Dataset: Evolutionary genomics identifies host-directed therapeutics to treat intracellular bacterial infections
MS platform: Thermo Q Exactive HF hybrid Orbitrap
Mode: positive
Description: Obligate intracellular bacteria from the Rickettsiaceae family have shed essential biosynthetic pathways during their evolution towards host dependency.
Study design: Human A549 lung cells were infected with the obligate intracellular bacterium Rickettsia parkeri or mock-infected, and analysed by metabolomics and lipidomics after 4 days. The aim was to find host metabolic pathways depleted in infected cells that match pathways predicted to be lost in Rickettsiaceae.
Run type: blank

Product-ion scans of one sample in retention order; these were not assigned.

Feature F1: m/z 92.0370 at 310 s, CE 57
(52.0185 1.000)
(54.8131 0.570)
(55.6680 0.615)
(57.1458 0.601)
(70.2758 0.547)

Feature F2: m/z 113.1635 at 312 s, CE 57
(64.1029 0.017)
(66.1155 0.056)
(68.1296 0.019)
(69.1374 0.374)
(96.0886 0.008)
(113.1635 1.000)

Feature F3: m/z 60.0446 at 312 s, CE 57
(60.0446 1.000)
(60.0580 0.246)
(60.0639 0.722)

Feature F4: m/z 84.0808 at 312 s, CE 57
(56.0497 0.820)
(84.0809 1.000)

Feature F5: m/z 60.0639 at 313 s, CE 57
(50.9132 0.013)
(51.0448 0.011)
(60.0639 1.000)

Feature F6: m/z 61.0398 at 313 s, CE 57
(54.0505 0.011)
(61.0398 1.000)

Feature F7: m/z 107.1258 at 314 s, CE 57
(61.0841 0.059)
(63.0998 0.344)
(76.3832 0.020)
(94.4805 0.020)
(96.6379 0.018)
(107.1259 1.000)

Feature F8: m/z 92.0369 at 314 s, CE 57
(52.0184 1.000)
(52.9208 0.339)
(55.9045 0.312)
(61.9421 0.341)
(63.9543 0.319)
(69.9424 0.335)
(72.9961 0.296)
(80.9881 0.333)
(84.0806 0.296)
(84.9576 0.339)

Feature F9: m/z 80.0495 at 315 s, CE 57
(53.0388 0.046)
(80.0495 1.000)

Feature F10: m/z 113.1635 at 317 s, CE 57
(68.0577 0.246)
(96.0888 1.000)
(106.0899 0.178)

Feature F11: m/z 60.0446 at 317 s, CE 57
(60.0446 1.000)
(60.0580 0.248)
(60.0639 0.884)

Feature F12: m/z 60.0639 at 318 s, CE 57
(60.0446 1.000)
(60.0580 0.226)
(60.0639 0.738)

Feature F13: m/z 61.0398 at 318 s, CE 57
(61.0398 1.000)

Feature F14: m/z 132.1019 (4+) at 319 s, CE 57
(72.0810 0.308)
(74.0770 0.076)
(86.0964 1.000)
(106.0627 0.079)
(115.0754 0.144)
(132.1027 0.153)
(153.3432 0.087)
(196.1402 0.076)
(208.9210 0.076)
(259.1909 0.081)

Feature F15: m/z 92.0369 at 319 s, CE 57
(52.0184 1.000)
(54.9073 0.408)
(62.9679 0.361)
(63.0058 0.390)
(63.9524 0.402)
(78.0936 0.410)
(78.0984 0.375)
(85.0570 0.415)

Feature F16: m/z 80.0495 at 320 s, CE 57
(53.0389 0.033)
(80.0495 1.000)

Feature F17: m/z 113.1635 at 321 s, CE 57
(56.0580 0.160)
(68.0581 0.292)
(69.0448 0.237)
(96.0892 1.000)

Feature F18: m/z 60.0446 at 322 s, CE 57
(60.0446 1.000)
(60.0581 0.274)
(60.0639 0.913)

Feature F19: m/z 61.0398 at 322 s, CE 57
(57.3339 0.011)
(61.0398 1.000)

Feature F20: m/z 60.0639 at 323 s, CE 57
(50.5078 0.015)
(53.4561 0.013)
(60.0639 1.000)

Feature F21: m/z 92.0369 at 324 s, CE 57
(52.0185 1.000)
(84.7184 0.365)

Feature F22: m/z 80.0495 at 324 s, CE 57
(53.0388 0.041)
(80.0495 1.000)

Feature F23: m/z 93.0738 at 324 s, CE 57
(70.7693 0.822)
(83.9768 1.000)

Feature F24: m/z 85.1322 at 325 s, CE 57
(62.5680 0.020)
(66.1155 0.812)
(67.0656 0.021)
(68.1296 1.000)
(85.1323 0.438)

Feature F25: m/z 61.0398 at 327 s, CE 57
(55.9685 0.013)
(61.0398 1.000)

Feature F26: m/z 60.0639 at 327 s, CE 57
(57.3383 0.012)
(60.0639 1.000)

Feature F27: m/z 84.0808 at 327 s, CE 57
(56.0498 0.466)
(84.0808 1.000)

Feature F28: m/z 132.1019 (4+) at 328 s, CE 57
(60.0557 0.154)
(72.0806 0.385)
(73.0284 0.275)
(86.0966 1.000)
(110.7415 0.147)
(115.0756 0.290)
(139.8567 0.135)
(142.0492 0.127)
(208.8727 0.163)
(468.8679 0.145)

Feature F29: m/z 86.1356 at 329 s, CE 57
(58.0654 0.365)
(69.0701 1.000)

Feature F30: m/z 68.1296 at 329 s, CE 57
(66.1155 1.000)
(68.1296 0.030)

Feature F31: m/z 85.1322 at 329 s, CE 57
(66.1155 0.873)
(68.1296 1.000)
(85.1322 0.476)

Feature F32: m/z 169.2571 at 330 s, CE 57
(66.1155 0.230)
(68.1296 0.281)
(85.1323 1.000)

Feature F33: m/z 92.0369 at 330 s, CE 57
(51.3999 0.654)
(52.0185 1.000)
(74.5034 0.692)

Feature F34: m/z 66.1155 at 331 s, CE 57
(57.7921 0.013)
(62.0874 0.019)
(62.5026 0.012)
(66.1155 1.000)

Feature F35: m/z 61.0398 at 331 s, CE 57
(53.1309 0.011)
(61.0398 1.000)

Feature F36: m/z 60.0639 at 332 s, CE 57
(52.6023 0.011)
(53.4703 0.011)
(60.0639 1.000)

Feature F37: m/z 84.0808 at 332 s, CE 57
(67.0543 0.303)
(84.0808 1.000)

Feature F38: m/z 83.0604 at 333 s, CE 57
(56.0497 0.042)
(83.0604 1.000)

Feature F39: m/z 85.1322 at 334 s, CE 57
(66.1154 0.863)
(68.1295 1.000)
(85.1322 0.476)

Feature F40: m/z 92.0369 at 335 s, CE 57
(52.0390 1.000)
(55.5379 0.800)
(62.0073 0.949)

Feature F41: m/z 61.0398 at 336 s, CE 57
(53.0721 0.015)
(61.0398 1.000)

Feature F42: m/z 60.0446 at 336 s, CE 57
(56.4577 0.015)
(60.0446 1.000)

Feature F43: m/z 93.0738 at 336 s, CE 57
(50.3088 0.860)
(51.9881 0.928)
(57.0112 1.000)
(57.3257 0.921)

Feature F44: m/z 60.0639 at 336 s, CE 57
(50.5467 0.012)
(60.0639 1.000)

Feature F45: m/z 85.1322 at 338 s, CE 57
(66.1155 0.877)
(68.1296 1.000)
(85.1322 0.480)

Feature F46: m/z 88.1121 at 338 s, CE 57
(70.0652 0.914)
(88.1120 1.000)

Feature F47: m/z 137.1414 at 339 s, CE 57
(55.9408 0.056)
(63.0008 0.050)
(77.1091 1.000)
(119.1310 0.124)
(133.0322 0.051)
(137.1417 0.065)

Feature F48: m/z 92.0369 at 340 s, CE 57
(52.0186 1.000)
(54.8733 0.598)
(60.3354 0.632)
(71.8426 0.627)

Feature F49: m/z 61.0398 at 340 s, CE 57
(61.0398 1.000)

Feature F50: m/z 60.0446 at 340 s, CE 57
(60.0446 0.667)
(60.0575 0.241)
(60.0639 1.000)

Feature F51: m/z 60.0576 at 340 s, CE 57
(60.0446 0.668)
(60.0576 0.242)
(60.0639 1.000)

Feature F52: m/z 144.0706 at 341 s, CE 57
(55.0702 0.349)
(58.0370 1.000)
(70.0652 0.416)
(73.0285 0.508)
(89.0152 0.358)
(98.0963 0.725)

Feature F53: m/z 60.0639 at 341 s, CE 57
(60.0446 0.611)
(60.0576 0.245)
(60.0639 1.000)

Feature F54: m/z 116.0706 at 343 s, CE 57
(70.0652 1.000)
(72.0447 0.154)
(74.0965 0.251)
(96.0995 0.068)
(116.0709 0.689)

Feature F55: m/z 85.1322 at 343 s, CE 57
(57.0601 0.026)
(66.1155 0.848)
(68.1296 1.000)
(68.9560 0.023)
(75.7891 0.021)
(82.6431 0.026)
(83.2490 0.023)
(85.1322 0.507)

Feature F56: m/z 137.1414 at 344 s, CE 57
(77.1091 1.000)
(78.0931 0.030)
(119.1311 0.117)
(137.1412 0.054)

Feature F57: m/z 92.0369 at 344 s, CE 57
(52.0184 1.000)
(52.7068 0.542)
(71.7845 0.565)
(78.2067 0.611)

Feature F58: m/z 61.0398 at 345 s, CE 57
(51.6386 0.013)
(54.1277 0.014)
(61.0398 1.000)

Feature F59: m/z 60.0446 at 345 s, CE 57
(60.0446 1.000)
(60.0559 0.495)
(60.0639 0.916)

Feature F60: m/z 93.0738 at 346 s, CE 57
(66.3169 0.952)
(68.4168 0.858)
(73.0713 0.903)
(87.8905 1.000)

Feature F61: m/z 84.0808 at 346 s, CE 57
(56.0496 0.381)
(84.0807 1.000)

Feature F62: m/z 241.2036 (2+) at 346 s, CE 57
(58.0654 1.000)
(81.0033 0.059)
(81.0699 0.193)
(123.1167 0.087)
(128.8316 0.060)
(151.0536 0.063)
(155.0512 0.075)
(241.2026 0.530)
(342.2642 0.244)
(429.2153 0.074)

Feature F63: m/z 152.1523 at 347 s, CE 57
(58.0653 0.085)
(59.0731 0.051)
(75.0965 0.083)
(76.1028 0.326)
(77.1091 1.000)
(85.0473 0.043)
(92.0975 0.100)
(93.1038 0.102)
(119.1307 0.141)
(152.1517 0.045)

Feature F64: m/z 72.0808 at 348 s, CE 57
(55.0544 0.441)
(72.0808 1.000)

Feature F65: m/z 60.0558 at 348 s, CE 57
(60.0446 1.000)
(60.0554 0.562)
(60.0639 0.897)

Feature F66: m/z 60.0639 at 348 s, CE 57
(60.0446 0.777)
(60.0558 0.331)
(60.0578 0.160)
(60.0639 1.000)

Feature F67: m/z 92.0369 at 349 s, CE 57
(52.0184 1.000)
(52.6579 0.488)
(52.7573 0.451)
(53.3416 0.427)
(73.8140 0.462)
(79.8595 0.471)

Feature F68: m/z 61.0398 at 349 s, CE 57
(54.1484 0.015)
(61.0398 1.000)

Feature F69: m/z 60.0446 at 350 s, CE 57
(55.7299 0.020)
(60.0446 1.000)

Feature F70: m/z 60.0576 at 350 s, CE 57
(60.0446 0.560)
(60.0558 0.325)
(60.0578 0.177)
(60.0639 1.000)

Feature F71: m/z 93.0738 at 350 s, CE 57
(61.8985 1.000)

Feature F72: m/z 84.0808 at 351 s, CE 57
(56.0496 0.578)
(84.0809 1.000)

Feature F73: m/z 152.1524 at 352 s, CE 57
(58.0652 0.076)
(59.0731 0.051)
(75.0761 0.082)
(76.1029 0.367)
(77.1092 1.000)
(81.9390 0.046)
(92.0975 0.087)
(93.1039 0.102)
(119.1308 0.164)
(152.1531 0.053)

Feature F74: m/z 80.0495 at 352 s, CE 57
(53.0388 0.050)
(80.0495 1.000)

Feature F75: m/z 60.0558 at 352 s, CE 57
(55.5901 0.038)
(60.0559 1.000)
(60.0577 0.426)

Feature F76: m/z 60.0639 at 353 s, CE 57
(60.0446 0.540)
(60.0558 0.347)
(60.0578 0.181)
(60.0639 1.000)

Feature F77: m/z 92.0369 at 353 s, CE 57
(52.0184 1.000)
(58.0855 0.750)
(82.0468 0.830)
(83.9797 0.948)

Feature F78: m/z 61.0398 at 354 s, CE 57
(61.0398 1.000)

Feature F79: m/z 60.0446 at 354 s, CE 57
(55.3499 0.021)
(60.0446 1.000)

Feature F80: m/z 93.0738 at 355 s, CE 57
(67.0389 1.000)
(79.9070 0.997)

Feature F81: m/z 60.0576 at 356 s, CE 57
(51.4324 0.028)
(55.1027 0.030)
(56.8083 0.028)
(60.0559 1.000)
(60.0577 0.417)

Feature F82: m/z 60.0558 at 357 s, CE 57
(50.6326 0.029)
(60.0559 1.000)

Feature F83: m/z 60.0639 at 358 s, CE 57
(60.0446 0.448)
(60.0559 0.377)
(60.0577 0.162)
(60.0639 1.000)

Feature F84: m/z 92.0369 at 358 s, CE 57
(52.0186 0.983)
(55.6354 0.853)
(80.3289 1.000)

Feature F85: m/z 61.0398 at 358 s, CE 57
(58.3874 0.015)
(61.0398 1.000)

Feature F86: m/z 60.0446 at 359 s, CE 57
(53.9671 0.020)
(60.0446 1.000)

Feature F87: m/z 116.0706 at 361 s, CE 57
(70.0652 1.000)
(72.0445 0.221)
(74.0965 0.323)
(103.0875 0.111)
(116.0705 0.865)

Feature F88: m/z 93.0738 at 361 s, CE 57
(64.8276 0.912)
(68.4656 1.000)

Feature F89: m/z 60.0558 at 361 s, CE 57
(55.2116 0.034)
(55.9608 0.029)
(56.1912 0.028)
(60.0558 1.000)

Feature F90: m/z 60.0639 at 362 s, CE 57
(53.6503 0.012)
(54.7182 0.011)
(60.0639 1.000)

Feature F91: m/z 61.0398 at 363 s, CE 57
(61.0398 1.000)

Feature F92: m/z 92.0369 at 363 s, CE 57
(52.0186 1.000)
(53.9894 0.740)
(57.1223 0.665)
(75.1462 0.698)

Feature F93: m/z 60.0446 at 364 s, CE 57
(54.1820 0.026)
(60.0446 1.000)

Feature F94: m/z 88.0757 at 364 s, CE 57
(70.0651 0.387)
(88.0758 1.000)

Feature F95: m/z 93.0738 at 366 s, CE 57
(65.4577 0.955)
(76.8856 0.843)
(88.9691 1.000)

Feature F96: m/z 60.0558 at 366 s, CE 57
(60.0446 0.411)
(60.0559 0.406)
(60.0639 1.000)

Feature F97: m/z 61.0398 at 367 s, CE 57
(61.0398 1.000)

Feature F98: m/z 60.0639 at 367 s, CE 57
(54.0534 0.012)
(60.0639 1.000)

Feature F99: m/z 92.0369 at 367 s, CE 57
(52.0185 1.000)
(52.2544 0.655)
(62.4593 0.515)
(88.3777 0.589)

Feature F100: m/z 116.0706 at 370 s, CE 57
(70.0653 1.000)
(72.0442 0.223)
(74.0963 0.195)
(116.0704 0.724)
